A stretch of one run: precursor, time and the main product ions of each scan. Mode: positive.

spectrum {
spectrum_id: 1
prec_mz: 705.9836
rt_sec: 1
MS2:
MZ=644.0109|INT=999
MZ=705.9815|INT=417
MZ=602.0182|INT=263
MZ=645.0106|INT=139
MZ=582.0154|INT=70
MZ=622.0308|INT=66
MZ=603.0352|INT=64
}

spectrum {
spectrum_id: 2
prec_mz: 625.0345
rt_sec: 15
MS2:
MZ=622.0289|INT=999
MZ=623.0316|INT=192
MZ=540.0052|INT=103
}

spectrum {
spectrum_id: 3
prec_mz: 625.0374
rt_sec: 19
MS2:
MZ=622.0294|INT=999
MZ=623.0326|INT=186
MZ=540.0062|INT=104
}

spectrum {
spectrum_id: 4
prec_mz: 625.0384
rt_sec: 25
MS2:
MZ=622.0290|INT=999
MZ=623.0316|INT=187
MZ=540.0063|INT=104
}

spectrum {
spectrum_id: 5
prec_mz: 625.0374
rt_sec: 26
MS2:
MZ=622.0290|INT=999
MZ=623.0316|INT=186
MZ=540.0065|INT=101
}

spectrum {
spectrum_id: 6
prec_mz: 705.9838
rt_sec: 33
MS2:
MZ=644.0112|INT=999
MZ=705.9821|INT=615
MZ=602.0209|INT=299
MZ=645.0150|INT=161
MZ=622.0283|INT=129
MZ=685.9808|INT=92
MZ=646.0250|INT=61
MZ=84.0805|INT=56
MZ=643.9407|INT=56
MZ=603.0387|INT=54
MZ=703.9839|INT=50
MZ=582.0262|INT=45
MZ=657.9854|INT=43
MZ=83.0222|INT=42
}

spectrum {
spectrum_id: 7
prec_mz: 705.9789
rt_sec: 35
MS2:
MZ=644.0109|INT=999
MZ=705.9825|INT=575
MZ=602.0239|INT=257
MZ=645.0101|INT=132
MZ=622.0417|INT=111
MZ=685.9802|INT=46
}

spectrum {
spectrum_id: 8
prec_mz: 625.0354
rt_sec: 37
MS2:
MZ=622.0292|INT=999
MZ=623.0318|INT=185
MZ=540.0062|INT=108
}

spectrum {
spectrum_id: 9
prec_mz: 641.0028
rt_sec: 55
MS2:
MZ=602.0208|INT=999
}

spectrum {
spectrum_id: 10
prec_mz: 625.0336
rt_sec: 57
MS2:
MZ=622.0292|INT=999
MZ=623.0325|INT=192
MZ=540.0060|INT=108
MZ=477.9889|INT=42
}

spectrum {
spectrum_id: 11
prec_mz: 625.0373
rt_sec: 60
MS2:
MZ=622.0292|INT=999
MZ=623.0319|INT=185
MZ=540.0057|INT=103
}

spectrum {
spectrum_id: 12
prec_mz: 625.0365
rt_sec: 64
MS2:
MZ=622.0289|INT=999
MZ=623.0316|INT=184
MZ=540.0057|INT=102
}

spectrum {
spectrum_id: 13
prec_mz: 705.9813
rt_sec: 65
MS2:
MZ=644.0109|INT=999
MZ=705.9795|INT=493
MZ=602.0259|INT=244
MZ=645.0106|INT=175
MZ=603.0297|INT=77
MZ=622.0352|INT=77
MZ=685.9617|INT=41
}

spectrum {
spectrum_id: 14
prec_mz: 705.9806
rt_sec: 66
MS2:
MZ=644.0103|INT=999
MZ=705.9787|INT=347
MZ=602.0218|INT=303
MZ=622.0236|INT=117
MZ=645.0161|INT=98
MZ=685.9722|INT=55
}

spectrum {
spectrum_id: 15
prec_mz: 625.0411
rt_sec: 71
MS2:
MZ=622.0290|INT=999
MZ=623.0319|INT=189
MZ=540.0061|INT=105
}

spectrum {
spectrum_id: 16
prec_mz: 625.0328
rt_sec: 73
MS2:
MZ=622.0291|INT=999
MZ=623.0322|INT=185
MZ=540.0059|INT=105
}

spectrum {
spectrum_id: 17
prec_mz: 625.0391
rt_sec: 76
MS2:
MZ=622.0293|INT=999
MZ=623.0319|INT=190
MZ=540.0059|INT=103
MZ=477.9897|INT=40
}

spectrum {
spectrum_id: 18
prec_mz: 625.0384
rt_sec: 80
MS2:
MZ=622.0295|INT=999
MZ=623.0321|INT=185
MZ=540.0062|INT=102
}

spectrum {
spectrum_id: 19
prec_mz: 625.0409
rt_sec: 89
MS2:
MZ=622.0289|INT=999
MZ=623.0320|INT=186
MZ=540.0058|INT=109
MZ=558.0167|INT=40
}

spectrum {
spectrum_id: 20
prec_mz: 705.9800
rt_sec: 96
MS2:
MZ=644.0108|INT=999
MZ=705.9790|INT=449
MZ=602.0218|INT=225
MZ=645.0167|INT=180
MZ=622.0276|INT=76
}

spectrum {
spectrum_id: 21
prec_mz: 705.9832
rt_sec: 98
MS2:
MZ=644.0110|INT=999
MZ=705.9827|INT=533
MZ=602.0211|INT=287
MZ=645.0182|INT=125
MZ=685.9833|INT=63
MZ=582.0162|INT=58
MZ=622.0330|INT=57
}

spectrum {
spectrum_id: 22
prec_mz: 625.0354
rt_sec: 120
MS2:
MZ=622.0294|INT=999
MZ=623.0325|INT=188
MZ=540.0061|INT=116
MZ=477.9889|INT=43
}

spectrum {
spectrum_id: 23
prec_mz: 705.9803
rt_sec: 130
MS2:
MZ=644.0120|INT=999
MZ=705.9837|INT=592
MZ=602.0244|INT=333
MZ=645.0165|INT=223
MZ=622.0326|INT=127
MZ=685.9590|INT=61
MZ=603.0247|INT=46
MZ=665.9775|INT=45
MZ=582.0185|INT=44
}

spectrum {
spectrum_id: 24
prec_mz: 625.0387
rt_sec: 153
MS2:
MZ=622.0294|INT=999
MZ=623.0323|INT=186
MZ=540.0060|INT=103
}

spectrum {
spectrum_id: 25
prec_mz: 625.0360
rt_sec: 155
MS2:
MZ=622.0292|INT=999
MZ=623.0314|INT=185
MZ=540.0059|INT=110
MZ=477.9895|INT=42
}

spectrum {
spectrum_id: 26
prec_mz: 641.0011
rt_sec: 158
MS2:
MZ=602.0214|INT=999
MZ=143.3968|INT=301
}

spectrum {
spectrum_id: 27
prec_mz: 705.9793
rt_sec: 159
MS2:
MZ=644.0107|INT=999
MZ=705.9795|INT=360
MZ=602.0237|INT=278
MZ=645.0108|INT=235
MZ=622.0277|INT=92
MZ=685.9760|INT=61
MZ=603.0251|INT=47
}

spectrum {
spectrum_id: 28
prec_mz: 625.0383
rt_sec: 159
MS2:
MZ=622.0291|INT=999
MZ=623.0317|INT=188
MZ=540.0063|INT=105
MZ=477.9900|INT=41
}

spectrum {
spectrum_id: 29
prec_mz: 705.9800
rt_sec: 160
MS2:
MZ=644.0131|INT=999
MZ=705.9814|INT=519
MZ=602.0189|INT=294
MZ=645.0140|INT=202
MZ=685.9728|INT=101
MZ=622.0355|INT=95
MZ=603.0201|INT=60
MZ=582.0226|INT=54
}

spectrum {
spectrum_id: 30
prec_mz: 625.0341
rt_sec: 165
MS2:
MZ=622.0289|INT=999
MZ=623.0319|INT=185
MZ=540.0062|INT=103
}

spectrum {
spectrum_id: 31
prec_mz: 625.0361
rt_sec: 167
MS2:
MZ=622.0287|INT=999
MZ=623.0318|INT=189
MZ=540.0063|INT=102
}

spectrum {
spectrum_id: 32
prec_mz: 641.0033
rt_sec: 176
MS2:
MZ=602.0256|INT=999
MZ=455.9966|INT=202
}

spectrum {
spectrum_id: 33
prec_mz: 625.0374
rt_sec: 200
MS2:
MZ=622.0295|INT=999
MZ=623.0318|INT=188
MZ=540.0060|INT=102
}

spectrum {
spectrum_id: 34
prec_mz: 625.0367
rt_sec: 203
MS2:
MZ=622.0290|INT=999
MZ=623.0313|INT=183
MZ=540.0059|INT=106
MZ=477.9895|INT=44
MZ=558.0164|INT=41
}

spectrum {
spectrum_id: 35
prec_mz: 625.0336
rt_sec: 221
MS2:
MZ=622.0293|INT=999
MZ=623.0322|INT=194
MZ=540.0057|INT=110
}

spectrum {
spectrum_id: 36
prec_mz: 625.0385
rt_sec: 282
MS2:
MZ=622.0289|INT=999
MZ=623.0315|INT=189
MZ=540.0063|INT=103
}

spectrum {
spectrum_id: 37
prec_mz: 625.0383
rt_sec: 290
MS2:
MZ=622.0293|INT=999
MZ=623.0325|INT=189
MZ=540.0064|INT=101
}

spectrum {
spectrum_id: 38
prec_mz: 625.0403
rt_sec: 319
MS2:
MZ=622.0294|INT=999
MZ=623.0319|INT=185
MZ=540.0057|INT=103
MZ=477.9890|INT=41
}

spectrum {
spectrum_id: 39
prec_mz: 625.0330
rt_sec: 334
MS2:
MZ=622.0295|INT=999
MZ=623.0320|INT=192
MZ=540.0078|INT=103
MZ=477.9894|INT=42
}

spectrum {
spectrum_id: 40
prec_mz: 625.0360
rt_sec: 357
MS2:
MZ=622.0291|INT=999
MZ=623.0313|INT=187
MZ=540.0062|INT=103
}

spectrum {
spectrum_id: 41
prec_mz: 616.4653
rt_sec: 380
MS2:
MZ=540.0043|INT=999
MZ=477.9906|INT=401
MZ=558.0181|INT=362
MZ=475.9928|INT=198
MZ=413.9728|INT=167
MZ=393.9738|INT=155
MZ=415.9719|INT=143
MZ=331.9553|INT=141
MZ=455.9776|INT=123
MZ=117.0907|INT=95
MZ=395.9626|INT=88
MZ=329.9641|INT=71
}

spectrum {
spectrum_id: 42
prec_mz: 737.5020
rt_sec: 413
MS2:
MZ=737.5003|INT=999
MZ=184.0739|INT=422
MZ=185.0776|INT=65
MZ=734.5638|INT=54
}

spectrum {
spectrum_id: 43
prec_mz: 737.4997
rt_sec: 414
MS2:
MZ=737.4995|INT=999
MZ=184.0745|INT=379
}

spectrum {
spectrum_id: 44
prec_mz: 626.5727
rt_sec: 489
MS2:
MZ=623.0315|INT=999
MZ=624.0331|INT=388
MZ=283.2653|INT=130
MZ=541.0099|INT=99
MZ=269.2491|INT=70
MZ=559.0193|INT=62
MZ=626.5673|INT=48
MZ=255.2326|INT=46
MZ=622.0283|INT=41
}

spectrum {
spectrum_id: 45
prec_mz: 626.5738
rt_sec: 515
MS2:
MZ=623.0329|INT=999
MZ=624.0344|INT=405
MZ=283.2643|INT=388
MZ=269.2485|INT=225
MZ=255.2345|INT=206
MZ=626.5706|INT=201
MZ=297.2797|INT=158
MZ=541.0104|INT=144
MZ=559.0185|INT=70
MZ=270.2534|INT=66
MZ=284.2692|INT=64
MZ=625.0373|INT=50
MZ=622.0325|INT=46
MZ=476.9972|INT=43
}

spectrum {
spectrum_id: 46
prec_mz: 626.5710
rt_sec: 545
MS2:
MZ=623.0323|INT=999
MZ=283.2633|INT=663
MZ=269.2479|INT=436
MZ=624.0353|INT=403
MZ=626.5722|INT=323
MZ=255.2323|INT=301
MZ=297.2812|INT=228
MZ=284.2674|INT=127
MZ=541.0097|INT=118
MZ=311.2949|INT=106
MZ=559.0187|INT=61
MZ=625.0369|INT=60
MZ=624.6281|INT=58
MZ=370.3304|INT=49
}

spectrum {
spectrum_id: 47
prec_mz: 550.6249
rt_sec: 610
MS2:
MZ=550.6289|INT=999
MZ=355.0712|INT=61
}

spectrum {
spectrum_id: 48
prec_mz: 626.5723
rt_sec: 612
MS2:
MZ=623.0317|INT=999
MZ=283.2636|INT=468
MZ=624.0342|INT=348
MZ=626.5706|INT=288
MZ=255.2322|INT=200
MZ=311.2958|INT=171
MZ=370.3321|INT=160
MZ=541.0090|INT=121
MZ=342.3000|INT=90
MZ=284.2675|INT=79
MZ=624.6320|INT=67
MZ=299.0640|INT=57
MZ=625.0330|INT=57
MZ=355.0711|INT=50
}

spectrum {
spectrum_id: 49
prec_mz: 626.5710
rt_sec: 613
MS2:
MZ=623.0317|INT=999
MZ=283.2638|INT=555
MZ=624.0308|INT=329
MZ=626.5715|INT=236
MZ=370.3333|INT=170
MZ=311.2929|INT=149
MZ=284.2696|INT=110
MZ=255.2364|INT=88
MZ=624.6247|INT=80
MZ=541.0075|INT=72
MZ=355.0699|INT=70
MZ=398.3654|INT=70
MZ=299.0655|INT=67
MZ=625.0391|INT=61
}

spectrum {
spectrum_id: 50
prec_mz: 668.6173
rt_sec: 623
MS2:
MZ=283.2632|INT=999
MZ=311.2954|INT=747
MZ=668.6171|INT=330
MZ=309.2796|INT=217
MZ=284.2679|INT=144
MZ=312.3029|INT=120
MZ=666.5953|INT=79
MZ=310.2810|INT=41
}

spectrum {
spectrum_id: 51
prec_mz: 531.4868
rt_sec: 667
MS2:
MZ=531.4853|INT=999
MZ=158.9632|INT=215
MZ=529.3683|INT=125
MZ=226.9516|INT=68
MZ=336.8054|INT=61
MZ=115.9630|INT=55
MZ=90.9761|INT=52
}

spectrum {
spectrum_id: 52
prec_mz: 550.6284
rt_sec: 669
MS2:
MZ=550.6306|INT=999
MZ=107.9684|INT=51
MZ=117.9607|INT=45
}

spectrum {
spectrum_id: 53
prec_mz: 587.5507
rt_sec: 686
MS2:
MZ=587.5488|INT=999
MZ=216.9245|INT=29
}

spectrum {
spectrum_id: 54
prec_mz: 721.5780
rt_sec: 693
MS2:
MZ=397.2748|INT=999
MZ=721.5775|INT=939
MZ=398.2806|INT=216
MZ=399.2773|INT=65
MZ=226.9537|INT=52
MZ=347.2869|INT=48
MZ=719.4973|INT=47
}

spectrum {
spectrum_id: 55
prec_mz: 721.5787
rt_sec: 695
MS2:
MZ=397.2764|INT=999
MZ=721.5782|INT=997
MZ=398.2788|INT=204
MZ=347.2909|INT=149
MZ=399.2678|INT=53
MZ=243.9411|INT=50
}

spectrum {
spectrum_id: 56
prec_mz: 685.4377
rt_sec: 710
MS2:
MZ=685.4357|INT=999
MZ=226.9500|INT=84
MZ=90.9769|INT=77
MZ=283.2631|INT=74
}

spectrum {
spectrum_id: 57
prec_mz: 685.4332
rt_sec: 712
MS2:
MZ=685.4363|INT=999
MZ=158.9641|INT=42
MZ=226.9513|INT=40
MZ=665.4645|INT=31
MZ=553.3322|INT=27
}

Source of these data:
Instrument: impact
Run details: method: C18 reversed-phase UHPLC, positive mode, Bruker maXis Impact; run type: blank
Tags: GNPS, Metabolomics
